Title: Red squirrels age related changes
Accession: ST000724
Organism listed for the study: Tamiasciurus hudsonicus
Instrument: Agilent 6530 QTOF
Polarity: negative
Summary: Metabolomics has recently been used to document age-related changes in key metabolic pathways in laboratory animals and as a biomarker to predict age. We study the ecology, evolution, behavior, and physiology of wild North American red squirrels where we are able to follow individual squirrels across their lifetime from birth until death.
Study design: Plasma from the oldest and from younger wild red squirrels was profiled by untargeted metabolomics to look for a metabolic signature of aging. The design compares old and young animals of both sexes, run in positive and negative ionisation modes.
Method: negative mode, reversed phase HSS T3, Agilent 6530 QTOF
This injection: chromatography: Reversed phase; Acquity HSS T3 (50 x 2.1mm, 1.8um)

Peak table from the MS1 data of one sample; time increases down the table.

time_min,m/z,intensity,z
17.30,351.217,7.3e3,1
17.30,505.151,1.7e3,-
17.32,437.162,8.9e3,1
17.33,347.186,1.7e3,1
17.33,498.290,1.5e3,1
17.34,269.839,1.9e3,-
17.34,469.226,1.9e3,-
17.34,219.847,1.8e3,-
17.35,427.134,2.9e3,1
17.35,255.090,1.7e3,-
17.35,253.143,1.4e3,-
17.36,255.822,3.6e3,-
17.38,209.834,1.7e3,-
17.38,271.835,1.7e3,-
17.38,233.862,1.5e3,-
17.45,622.322,1.8e3,-
17.45,466.197,1.4e3,-
17.46,221.843,1.4e3,-
17.47,309.171,9.1e3,1
17.48,465.194,4.1e3,-
17.50,455.165,1.8e3,-
17.53,227.128,2.7e3,-
17.53,467.260,1.5e3,-
17.58,361.164,2.9e3,1
17.58,329.152,1.9e3,-
17.58,471.242,1.7e3,-
17.58,613.360,1.7e3,1
17.60,238.078,2.8e3,-
17.62,515.286,2.8e3,1
17.65,353.232,2.3e3,-
17.67,351.217,6.7e3,1
17.67,541.336,1.7e3,1
17.68,417.213,5.3e3,1
17.68,541.340,1.8e3,1
17.68,134.865,1.7e3,-
17.68,365.209,5.2e3,1
17.68,454.099,2.1e3,-
17.68,469.228,1.9e3,-
17.68,110.976,1.4e3,-
17.69,387.194,2.7e3,1
17.69,465.205,1.7e3,-
17.71,201.149,3.2e3,-
17.71,467.264,2.0e3,1
17.72,333.206,1.7e3,-
17.73,369.223,8.1e3,-
17.73,227.129,8.8e3,1
17.73,219.848,1.5e3,-
17.74,279.123,5.1e3,1
17.74,469.226,2.1e3,-
17.74,441.212,1.5e3,-
17.76,456.202,7.5e3,1
17.76,309.171,3.8e3,-
17.76,349.201,2.2e3,-
17.76,375.217,1.5e3,-
17.77,248.960,1.8e3,-
17.78,955.972,9.7e3,1
17.78,982.992,2.5e3,-
17.79,242.947,2.0e3,-
17.83,293.175,6.2e3,1
17.83,265.144,3.4e3,1
17.83,243.160,2.3e3,-
17.84,465.249,1.0e4,1
17.85,365.209,5.4e3,1
17.86,309.204,2.7e3,-
17.86,387.192,2.4e3,-
17.86,454.100,1.5e3,-
17.89,396.195,4.5e3,-
17.89,255.160,2.0e3,-
17.89,233.860,1.4e3,-
17.91,497.276,2.3e3,1
17.92,516.295,3.9e3,1
17.92,506.266,1.8e3,1
17.92,217.865,1.4e3,-
17.93,257.819,2.5e3,-
17.93,606.328,4.2e3,1
17.93,302.662,2.0e3,2
17.93,163.897,1.9e3,-
17.96,464.302,4.5e3,-
17.96,279.867,1.5e3,-
17.97,242.946,1.7e3,-
17.97,233.862,1.5e3,-
17.98,371.190,5.7e3,1
17.99,400.224,2.1e3,-
18.01,369.226,5.2e3,1
18.03,399.221,9.2e3,-
18.03,531.310,4.3e3,1
18.05,253.144,3.1e3,1
18.05,219.849,1.8e3,-
18.06,982.992,1.8e3,-
18.07,513.272,1.9e3,1
18.10,313.120,4.7e3,1
18.11,353.233,2.4e3,1
18.11,525.344,2.1e3,1
18.13,243.160,3.2e3,1
18.13,242.949,1.7e3,-
18.13,629.352,1.6e3,1
18.15,321.147,3.7e3,1
18.17,309.202,3.1e3,1
18.19,366.900,2.5e3,1
18.20,242.946,1.7e3,-
18.21,455.229,6.5e3,1
18.21,397.219,3.7e3,1
18.21,365.211,3.6e3,1
18.21,368.897,2.8e3,-
18.22,164.926,2.1e3,-
18.23,533.237,1.5e3,1
18.24,431.242,1.5e3,-
18.26,385.237,4.6e3,1
18.26,221.946,2.8e3,-
18.28,271.835,1.6e3,-
18.29,255.160,5.4e3,-
18.29,471.237,1.6e3,1
18.30,213.149,8.3e3,1
18.31,471.241,1.8e3,1
18.33,412.966,1.7e3,-
18.34,371.180,1.6e3,-
18.37,541.337,5.6e3,1
18.38,531.309,2.4e3,1
18.38,478.199,1.7e3,1
18.40,539.250,8.3e3,1
18.42,583.312,2.7e3,1
18.42,537.327,1.9e3,1
18.43,599.250,3.4e3,1
18.43,357.206,1.5e3,-
18.45,415.215,2.2e3,-
18.48,343.994,1.4e3,-
18.49,653.220,1.6e3,-
18.50,367.213,1.5e3,1
18.51,213.149,3.4e3,1
18.51,225.065,2.1e3,-
18.51,397.209,1.8e3,-
18.53,301.120,1.9e3,-
18.56,237.149,1.6e3,-
18.57,514.284,8.8e3,1
18.57,300.200,2.6e3,-
18.57,254.622,2.2e3,-
18.58,511.257,2.1e3,-
18.58,134.865,1.6e3,-
18.58,459.202,2.7e3,1
18.59,449.170,1.6e3,1
18.61,447.134,9.1e3,1
18.61,567.316,2.5e3,1
18.61,309.199,1.4e3,-
18.62,248.961,1.5e3,-
18.64,146.936,1.4e3,-
18.65,178.978,1.5e3,-
18.67,333.207,6.1e3,1
18.68,369.181,3.4e3,-
18.68,215.164,1.7e3,-
18.68,201.889,1.5e3,-
18.68,427.215,2.5e3,1
18.70,321.147,3.4e3,1
18.71,219.847,1.8e3,-
18.73,565.301,7.2e3,1
18.73,335.221,1.5e3,-
18.75,309.205,3.5e3,1
18.75,119.908,1.9e3,-
18.76,541.338,5.3e3,1
18.76,531.309,1.8e3,1
18.78,407.278,1.8e3,1
18.78,581.241,8.1e3,1
18.79,448.306,2.6e3,1
18.81,351.218,1.0e4,1
18.82,497.276,9.8e3,1
18.82,257.175,4.1e3,1
18.82,419.215,1.4e3,-
18.83,567.315,5.6e3,1
18.84,514.283,1.4e3,-
18.85,446.291,9.7e3,1
18.87,343.248,1.4e3,-
18.88,289.109,3.4e3,-
18.88,357.093,3.1e3,1
18.88,223.134,2.9e3,-
18.88,557.239,2.4e3,1
18.88,527.191,2.0e3,-
18.88,335.111,1.0e4,1
18.88,325.083,4.9e3,1
18.88,351.076,1.7e3,-
18.91,565.301,3.3e3,1
18.93,321.088,1.7e3,-
18.93,331.116,4.2e3,1
18.94,225.065,2.2e3,-
18.96,365.210,5.8e3,-
18.98,389.199,1.6e3,-
18.98,351.218,9.5e3,1
18.98,253.083,5.7e3,1
18.98,331.245,4.3e3,1
18.98,387.194,3.1e3,1
18.98,454.099,1.5e3,-
18.99,465.246,3.6e3,1
18.99,367.209,2.8e3,1
18.99,418.122,1.8e3,-
19.00,397.219,6.7e3,1
19.03,509.274,5.0e3,-
19.03,357.208,2.7e3,1
19.03,311.222,2.1e3,1
19.03,266.104,2.0e3,-
19.03,624.340,6.7e3,1
19.06,273.111,8.1e3,1
19.06,161.133,4.7e3,1
19.06,335.079,2.5e3,1
19.06,324.023,1.9e3,-
19.06,334.053,1.8e3,-
19.06,263.083,1.8e3,-
19.07,333.207,1.1e4,1
19.07,701.464,4.3e3,1
19.07,341.099,3.0e3,-
19.07,369.184,2.1e3,1
19.08,627.285,5.3e3,1
19.08,254.623,2.4e3,-
19.08,329.176,2.1e3,-
19.08,609.327,1.4e3,1
19.09,534.308,1.7e3,-
19.09,335.222,7.2e3,1
19.11,532.295,7.6e3,-
19.12,522.262,2.4e3,1
19.12,564.229,1.5e3,1
19.12,600.279,1.5e3,-
19.14,285.125,2.4e3,-
19.16,421.157,9.0e3,1
19.16,431.185,8.3e3,1
19.16,556.325,1.7e3,-
19.17,479.265,2.2e3,1
19.19,353.233,3.6e3,-
19.19,323.164,3.0e3,-
19.19,367.214,2.0e3,-
19.23,359.224,1.7e3,1
19.24,579.280,2.2e3,-
19.24,397.207,1.7e3,1
19.24,242.950,1.5e3,-
19.25,567.318,7.3e3,1
19.25,646.320,1.7e3,-
19.26,610.360,2.4e3,1
19.28,180.973,2.8e3,-
19.28,269.176,1.7e3,-
19.29,375.217,2.4e3,1
19.29,242.947,1.7e3,-
19.30,239.069,2.8e3,-
19.31,285.126,5.2e3,-
19.34,351.218,3.7e3,1
19.34,491.287,1.7e3,1
19.35,257.176,5.8e3,1
19.37,464.301,5.4e3,1
19.37,367.213,3.1e3,1
19.37,371.196,2.6e3,1
19.37,453.253,2.1e3,1
19.38,510.254,7.6e3,-
19.38,610.359,2.3e3,1
19.39,353.233,3.6e3,1
19.43,102.956,2.2e3,-
19.43,273.206,2.1e3,1
19.43,225.065,2.1e3,-
19.44,399.220,6.1e3,1
19.44,529.268,2.6e3,-
19.45,254.624,3.0e3,-
19.46,205.840,2.5e3,-
19.47,351.218,4.9e3,1
19.47,511.259,2.5e3,-
19.48,459.272,1.8e3,1
19.48,257.819,1.7e3,-
19.49,391.285,3.8e3,1
19.49,427.230,1.7e3,-
19.49,201.889,1.4e3,-
19.50,421.232,1.7e3,-
19.50,523.327,1.4e3,1
19.51,489.275,2.0e3,1
19.51,431.264,1.8e3,1
19.52,528.264,7.4e3,-
19.52,233.861,1.4e3,-
19.53,304.152,1.6e3,2
19.53,293.175,1.4e3,-
19.54,471.242,4.7e3,1
19.54,646.321,2.5e3,1
19.54,583.311,2.2e3,1
19.54,609.313,1.0e4,1
19.54,134.864,1.8e3,-
19.55,631.294,1.8e3,1
19.56,556.326,1.1e4,1
19.56,337.235,2.3e3,1
19.56,281.174,1.4e3,1
19.57,641.356,1.8e3,1
19.57,427.213,1.8e3,-
19.58,207.836,2.5e3,-
19.58,546.296,2.2e3,1
19.59,359.223,8.7e3,1
19.60,519.225,2.3e3,-
19.60,494.246,2.2e3,-
19.60,173.926,1.7e3,-
19.61,493.245,8.2e3,1
19.61,566.333,2.5e3,1
19.61,255.823,1.8e3,-
19.62,215.165,1.1e4,1
19.64,580.326,4.2e3,1
19.65,433.280,1.5e3,1
19.67,248.960,1.5e3,-
19.68,995.661,2.5e3,1
19.70,403.211,3.1e3,1
19.70,347.171,1.5e3,1
19.73,498.930,6.6e3,1
19.73,311.223,4.4e3,1
19.74,459.272,1.5e3,1
19.74,391.285,1.5e3,1
19.74,627.375,3.7e3,1
19.76,425.201,2.3e3,-
19.76,215.869,1.5e3,-
19.77,351.218,3.6e3,1
19.77,716.268,1.7e3,2
19.78,377.236,5.9e3,1
19.78,243.196,2.1e3,-
19.78,513.294,1.7e3,1
19.79,523.328,4.0e3,1
19.79,343.248,2.0e3,1
19.80,277.146,2.4e3,1
19.80,333.206,2.2e3,1
19.80,257.819,1.6e3,-
19.81,129.936,1.5e3,-
19.82,411.203,3.9e3,-
19.82,277.143,3.2e3,1
19.84,433.281,3.8e3,1
19.84,233.155,4.9e3,1
19.85,495.297,9.4e3,1
19.86,239.165,9.8e3,1
19.87,453.285,3.2e3,1
19.87,353.232,2.2e3,1
19.88,681.218,1.7e3,1
19.89,613.232,1.0e4,-
19.89,614.237,7.6e3,-
19.89,637.228,2.4e3,1
19.89,649.208,2.6e3,1
19.89,357.209,1.6e3,-
19.92,311.222,1.6e3,1
19.93,505.246,3.0e3,1
19.94,225.067,1.4e3,-
19.96,433.260,2.8e3,-
19.97,337.237,4.4e3,1
19.97,624.339,1.6e3,1
19.99,345.134,7.5e3,1
19.99,570.298,4.1e3,1
19.99,335.105,3.4e3,-
19.99,371.199,2.1e3,-
19.99,367.200,1.6e3,-
19.99,648.313,1.9e3,1
19.99,413.123,1.7e3,-
20.00,403.210,2.1e3,-
20.00,375.211,1.4e3,-
20.01,815.568,3.0e3,1
20.02,604.204,4.1e3,1
20.03,651.484,4.3e3,1
20.03,542.333,2.6e3,1
20.03,611.290,2.4e3,1
20.03,624.264,1.8e3,1
20.03,642.177,1.6e3,-
20.04,627.374,1.7e3,-
20.04,495.296,1.7e3,1
20.04,640.179,1.4e3,1
20.05,492.277,1.6e3,-
20.06,131.945,1.9e3,-
20.07,641.354,4.0e3,1
20.07,242.947,1.9e3,-
20.08,134.893,2.5e3,-
20.09,134.865,1.6e3,-
20.09,491.318,1.4e3,-
20.10,361.238,4.5e3,1
20.10,519.225,3.8e3,1
20.11,529.265,1.4e3,1
20.12,359.222,3.5e3,1
20.13,528.178,3.6e3,1
20.13,371.200,3.0e3,1
20.13,248.960,1.6e3,-
20.13,129.936,1.5e3,-
20.13,309.206,1.4e3,-
20.13,393.184,1.4e3,-
20.14,311.222,5.0e3,1
20.14,403.211,3.3e3,1
20.14,566.274,1.4e3,1
20.15,475.093,1.5e3,-
20.16,757.490,4.6e3,1
20.16,407.097,4.1e3,-
20.17,514.011,2.1e3,-
20.17,686.238,1.5e3,-
20.17,741.177,1.4e3,-
20.18,613.374,2.9e3,1
20.18,517.303,2.4e3,-
20.18,635.342,2.4e3,1
20.18,734.170,1.5e3,-
20.18,655.219,1.4e3,-
20.19,449.018,2.1e3,-
20.19,362.124,1.5e3,-
20.19,917.407,1.4e3,-
20.20,435.039,7.3e3,-
20.20,798.425,2.2e3,1
20.20,709.265,1.5e3,-
20.20,117.929,1.5e3,-
20.21,684.160,1.1e4,1
20.21,337.238,3.9e3,-
20.21,647.199,3.9e3,1
20.21,903.412,3.8e3,-
20.21,696.237,3.7e3,1
20.21,615.387,1.7e3,-
20.21,375.103,1.6e3,-
